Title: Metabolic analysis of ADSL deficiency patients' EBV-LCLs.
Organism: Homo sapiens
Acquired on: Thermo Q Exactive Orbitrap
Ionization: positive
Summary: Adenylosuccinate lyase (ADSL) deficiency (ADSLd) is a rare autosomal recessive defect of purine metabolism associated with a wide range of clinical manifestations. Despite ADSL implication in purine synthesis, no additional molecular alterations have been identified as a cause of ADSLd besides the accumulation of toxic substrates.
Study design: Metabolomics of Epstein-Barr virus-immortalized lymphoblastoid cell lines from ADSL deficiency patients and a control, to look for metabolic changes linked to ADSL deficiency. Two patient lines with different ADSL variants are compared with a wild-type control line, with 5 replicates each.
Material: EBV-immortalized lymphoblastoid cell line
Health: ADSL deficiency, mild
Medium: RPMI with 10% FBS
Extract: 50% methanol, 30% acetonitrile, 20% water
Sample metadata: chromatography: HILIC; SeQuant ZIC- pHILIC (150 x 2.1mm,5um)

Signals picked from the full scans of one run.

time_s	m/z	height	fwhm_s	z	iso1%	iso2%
549	88.076	1.6e6	18	1	5	-
555	126.022	5.3e7	15	1	0	5
555	167.049	5.5e6	15	1	5	5
555	148.004	2.7e6	18	-	-	-
555	147.076	1.8e6	13	1	5	-
555	127.025	1.1e6	15	-	-	-
557	171.113	1.6e7	16	1	9	1
557	143.082	4.0e6	18	-	-	-
557	190.107	3.8e6	199	-	-	-
557	251.037	2.6e6	13	1	4	10
557	143.049	1.2e6	15	-	-	-
557	174.087	1.2e6	23	1	6	-
557	315.158	1.0e6	34	-	-	-
557	169.986	1.0e6	33	-	-	-
563	90.055	1.2e6	4	-	-	-
567	132.060	1.4e6	10	-	-	-
568	106.086	1.5e6	7	-	-	-
568	141.113	1.1e6	35	-	-	-
569	171.113	1.5e7	29	-	-	-
569	118.086	1.3e7	206	1	5	-
569	104.071	1.2e7	70	1	5	-
569	144.982	6.9e6	186	1	5	45
569	83.060	6.5e6	55	-	-	-
569	166.098	4.5e6	37	-	-	-
569	143.082	3.9e6	77	-	-	-
569	343.153	2.9e6	15	1	12	4
569	86.060	2.7e6	15	1	5	-
569	114.055	1.8e6	14	-	-	-
569	88.076	1.3e6	21	-	-	-
570	132.066	1.8e8	13	1	6	1
570	194.085	6.2e6	45	1	9	5
570	445.165	2.0e6	16	1	17	10
570	235.081	1.2e6	19	-	-	-
570	139.018	9.7e5	97	-	-	-
572	90.055	2.3e7	6	-	-	-
573	132.076	1.4e8	5	-	-	-
573	106.086	2.0e6	11	1	6	-
575	247.140	5.3e6	14	1	10	-
577	90.055	3.3e7	11	1	3	1
577	131.082	1.1e6	15	-	-	-
